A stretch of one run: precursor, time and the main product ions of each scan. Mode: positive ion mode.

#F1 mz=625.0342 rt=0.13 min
strong (>30%): 622.029 623.031
medium (5-30%): 477.990 540.004 558.016
weak (<5%): 331.952 393.972 455.986 475.992 541.007

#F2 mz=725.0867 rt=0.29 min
strong (>30%): 104.071 622.026
medium (5-30%): 106.074 272.072 381.072 455.271 475.984 540.025 623.027 624.034

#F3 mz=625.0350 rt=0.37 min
strong (>30%): 622.029 623.031
medium (5-30%): 477.989 540.005 558.014
weak (<5%): 393.969 415.971 455.986 475.992 541.009

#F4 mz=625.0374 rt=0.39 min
strong (>30%): 622.028 623.030
medium (5-30%): 393.970 477.989 540.005 558.015
weak (<5%): 413.974 455.986 475.993 541.007

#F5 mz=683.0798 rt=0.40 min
strong (>30%): 622.025
medium (5-30%): 540.008 623.028
weak (<5%): 129.102 144.007 294.063 370.901 383.863 393.970 621.906

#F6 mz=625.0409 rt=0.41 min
strong (>30%): 622.029 623.031
medium (5-30%): 477.987 540.004 558.017
weak (<5%): 393.969 415.973 455.988 475.991 541.010

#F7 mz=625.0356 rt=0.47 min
strong (>30%): 622.028 623.030
medium (5-30%): 393.970 477.988 540.004 558.016
weak (<5%): 413.975 455.987 475.992 541.008

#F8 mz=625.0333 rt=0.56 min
strong (>30%): 622.029 623.031
medium (5-30%): 475.991 477.988 540.005 541.008 558.016
weak (<5%): 393.969 413.976 455.987

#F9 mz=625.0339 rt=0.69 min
strong (>30%): 622.028 623.030
medium (5-30%): 393.970 477.987 540.005
weak (<5%): 413.976 455.985 475.995 541.006 558.013

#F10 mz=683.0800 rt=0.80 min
strong (>30%): 622.028
medium (5-30%): 540.006 622.149 623.031
weak (<5%): 125.992 234.986 395.983 481.723 541.011 559.024

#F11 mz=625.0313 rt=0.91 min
strong (>30%): 622.028 623.031
medium (5-30%): 477.989 540.006 558.015
weak (<5%): 331.954 393.969 455.985 475.991 541.010

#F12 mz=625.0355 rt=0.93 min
strong (>30%): 622.028 623.031
medium (5-30%): 477.990 540.005 558.017
weak (<5%): 393.968 413.975 455.988 475.993 541.005

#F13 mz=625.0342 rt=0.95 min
strong (>30%): 622.028 623.031
medium (5-30%): 477.989 540.004 558.016
weak (<5%): 393.969 415.972 455.985 475.992 541.007

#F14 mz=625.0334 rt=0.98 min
strong (>30%): 622.028 623.031
medium (5-30%): 393.969 477.988 540.005 558.015
weak (<5%): 413.977 455.988 475.993 541.005

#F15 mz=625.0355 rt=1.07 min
strong (>30%): 622.028 623.031
medium (5-30%): 477.988 540.004 558.016
weak (<5%): 393.970 413.978 455.986 475.991 541.007

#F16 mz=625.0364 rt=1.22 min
strong (>30%): 622.029 623.031
medium (5-30%): 477.988 540.005
weak (<5%): 393.970 413.978 455.985 475.994 541.007 558.015

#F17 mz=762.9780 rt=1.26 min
strong (>30%): 622.028
medium (5-30%): 146.085 238.937 623.033 677.959 693.993 695.970 696.963 721.946 739.947

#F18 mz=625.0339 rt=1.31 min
strong (>30%): 622.029 623.031
medium (5-30%): 477.988 540.004 558.015
weak (<5%): 393.969 413.976 455.985 475.993 541.008

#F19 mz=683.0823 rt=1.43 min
strong (>30%): 622.027
medium (5-30%): 540.009 623.029
weak (<5%): 145.015 167.031 353.980 477.995 558.020 578.711 623.203

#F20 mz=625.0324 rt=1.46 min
strong (>30%): 622.028 623.030
medium (5-30%): 477.988 540.005
weak (<5%): 393.970 415.970 455.986 475.993 541.007 558.016

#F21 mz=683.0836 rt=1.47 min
strong (>30%): 622.027
medium (5-30%): 477.989 540.007 623.031
weak (<5%): 334.930 413.980 474.142 540.999 574.071 624.037

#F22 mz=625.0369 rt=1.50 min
strong (>30%): 622.028 623.030
medium (5-30%): 475.991 477.987 540.005 541.006 558.016
weak (<5%): 331.952 393.970 415.972

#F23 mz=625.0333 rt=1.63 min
strong (>30%): 622.028 623.031
medium (5-30%): 455.984 477.988 540.005 558.016
weak (<5%): 393.971 413.976 475.993 541.009

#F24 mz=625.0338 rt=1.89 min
strong (>30%): 622.028 623.031
medium (5-30%): 475.991 477.988 540.005 558.014
weak (<5%): 393.970 413.975 455.986 541.009

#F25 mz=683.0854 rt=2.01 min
strong (>30%): 622.028
medium (5-30%): 540.007 623.032
weak (<5%): 393.969 414.004 541.007 602.044 605.773 624.030 644.023

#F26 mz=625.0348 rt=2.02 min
strong (>30%): 622.028 623.031
medium (5-30%): 393.971 475.991 477.988 540.006 541.008 558.014
weak (<5%): 331.953 455.987

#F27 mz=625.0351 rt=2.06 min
strong (>30%): 622.029 623.031
medium (5-30%): 475.994 477.988 540.004 541.008 558.014
weak (<5%): 331.951 393.971 455.986

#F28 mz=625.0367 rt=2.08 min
strong (>30%): 622.028 623.032
medium (5-30%): 477.988 540.006 541.009 558.015
weak (<5%): 393.968 413.976 455.986 475.991

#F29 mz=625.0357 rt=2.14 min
strong (>30%): 622.029 623.031
medium (5-30%): 477.989 540.005 558.016
weak (<5%): 393.970 413.976 455.985 475.993 541.007

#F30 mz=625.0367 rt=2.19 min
strong (>30%): 622.028 623.031
medium (5-30%): 477.991 540.004
weak (<5%): 331.953 393.971 413.975 475.992 541.009 558.014

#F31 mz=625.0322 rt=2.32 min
strong (>30%): 622.028 623.031
medium (5-30%): 477.989 540.005 558.017
weak (<5%): 331.951 393.970 455.986 475.991 541.007

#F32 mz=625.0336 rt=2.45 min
strong (>30%): 622.029 623.030
medium (5-30%): 477.987 540.005 558.014
weak (<5%): 393.968 413.976 455.985 475.993 541.008

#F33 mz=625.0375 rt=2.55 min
strong (>30%): 622.029 623.031
medium (5-30%): 393.970 475.992 477.988 540.005 541.006 558.017
weak (<5%): 413.976 455.987

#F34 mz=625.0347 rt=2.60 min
strong (>30%): 622.029 623.031
medium (5-30%): 540.005
weak (<5%): 393.970 415.971 455.984 475.992 477.990 541.007 558.016

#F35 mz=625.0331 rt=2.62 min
strong (>30%): 622.029 623.031
medium (5-30%): 393.970 477.987 540.004 541.007 558.015
weak (<5%): 415.971 455.987 475.994

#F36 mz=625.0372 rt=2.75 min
strong (>30%): 622.028 623.031
medium (5-30%): 393.970 477.989 540.004 541.008 558.018
weak (<5%): 331.954 455.985 475.993

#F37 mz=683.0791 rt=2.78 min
strong (>30%): 622.026
medium (5-30%): 540.003 558.023 621.757 623.036
weak (<5%): 101.992 162.065 320.975 415.000 416.987

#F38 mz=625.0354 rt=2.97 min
strong (>30%): 622.028 623.031
medium (5-30%): 477.987 540.005 558.017
weak (<5%): 393.971 413.975 455.985 475.991 541.008

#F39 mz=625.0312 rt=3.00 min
strong (>30%): 622.028 623.030
medium (5-30%): 477.987 540.006
weak (<5%): 393.970 413.977 455.986 475.993 541.006 558.015

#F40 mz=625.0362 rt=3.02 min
strong (>30%): 622.028 623.031
medium (5-30%): 477.988 540.004 541.007 558.014
weak (<5%): 393.970 413.979 455.987 475.992

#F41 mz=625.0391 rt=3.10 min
strong (>30%): 622.028 623.031
medium (5-30%): 477.987 540.004 558.017
weak (<5%): 331.954 393.970 455.986 475.993 541.007

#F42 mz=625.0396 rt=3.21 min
strong (>30%): 622.028 623.030
medium (5-30%): 477.989 540.005 541.008 558.015
weak (<5%): 331.953 393.971 455.987 475.993

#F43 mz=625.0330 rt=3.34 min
strong (>30%): 622.028 623.031
medium (5-30%): 477.989 540.004
weak (<5%): 393.972 415.972 455.987 475.992 541.007 558.016

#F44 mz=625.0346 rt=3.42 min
strong (>30%): 622.029 623.032
medium (5-30%): 477.989 540.005 541.007 558.015
weak (<5%): 393.969 455.986 475.992 559.017

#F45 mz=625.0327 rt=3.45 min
strong (>30%): 622.029 623.032
medium (5-30%): 393.971 475.992 477.987 540.005 558.015
weak (<5%): 413.977 455.986 541.008

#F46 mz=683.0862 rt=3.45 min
strong (>30%): 622.026
medium (5-30%): 406.778 540.011 623.032 624.048
weak (<5%): 363.028 372.956 561.031 622.133 625.954

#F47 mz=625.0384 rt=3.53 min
strong (>30%): 622.028 623.032
medium (5-30%): 477.988 540.004 558.014
weak (<5%): 393.969 413.977 455.987 475.992 541.008

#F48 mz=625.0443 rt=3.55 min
strong (>30%): 622.029 623.031
medium (5-30%): 393.969 477.988 540.005 558.017
weak (<5%): 351.959 455.989 475.992 541.007

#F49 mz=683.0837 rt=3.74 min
strong (>30%): 622.026
medium (5-30%): 248.980 479.002 540.001 547.284 570.789 602.009 623.030 624.088
weak (<5%): 208.961

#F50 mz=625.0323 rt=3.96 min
strong (>30%): 622.029 623.031
medium (5-30%): 477.987 540.005 541.008 558.015
weak (<5%): 331.952 393.971 413.976 475.993

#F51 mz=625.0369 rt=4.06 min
strong (>30%): 622.028 623.031
medium (5-30%): 477.991 540.005 558.016
weak (<5%): 393.970 413.976 455.987 475.996 541.006

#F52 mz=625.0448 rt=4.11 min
strong (>30%): 622.029 623.030
medium (5-30%): 477.986 540.004 541.010
weak (<5%): 393.970 413.974 455.986 475.993 558.016

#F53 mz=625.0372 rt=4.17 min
strong (>30%): 622.028 623.030
medium (5-30%): 477.987 540.007 558.015
weak (<5%): 393.969 413.974 455.989 475.993 541.009

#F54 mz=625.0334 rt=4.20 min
strong (>30%): 622.028 623.031
medium (5-30%): 475.992 477.990 540.006 558.017
weak (<5%): 331.955 393.972 455.985 541.008

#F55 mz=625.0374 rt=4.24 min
strong (>30%): 622.028 623.030
medium (5-30%): 393.969 477.990 540.005
weak (<5%): 331.951 455.984 475.995 541.006 558.016

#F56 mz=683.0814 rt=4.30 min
strong (>30%): 622.026
medium (5-30%): 348.006 477.972 540.006 584.826 623.024 624.015
weak (<5%): 345.034 479.000 622.303

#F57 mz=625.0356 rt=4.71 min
strong (>30%): 622.029 623.032
medium (5-30%): 475.993 477.988 540.004 558.016
weak (<5%): 331.950 393.972 455.983 541.007

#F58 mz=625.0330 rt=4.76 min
strong (>30%): 622.029 623.030
medium (5-30%): 393.970 477.987 540.004 558.017
weak (<5%): 415.974 455.986 475.990 541.010

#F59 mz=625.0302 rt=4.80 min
strong (>30%): 622.029 623.032
medium (5-30%): 475.991 477.987 540.007 558.014
weak (<5%): 393.972 413.975 455.989 541.008

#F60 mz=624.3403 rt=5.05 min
strong (>30%): 622.029
medium (5-30%): 477.986 540.004
weak (<5%): 331.954 393.970 413.978 415.972 455.988 475.991 558.015

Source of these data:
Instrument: maXis Impact
Run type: blank
Method: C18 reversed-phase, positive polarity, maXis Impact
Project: Potato Metabolites - C18-LC-MS/MS - Positive Polarity
Tags: Potato metabolites
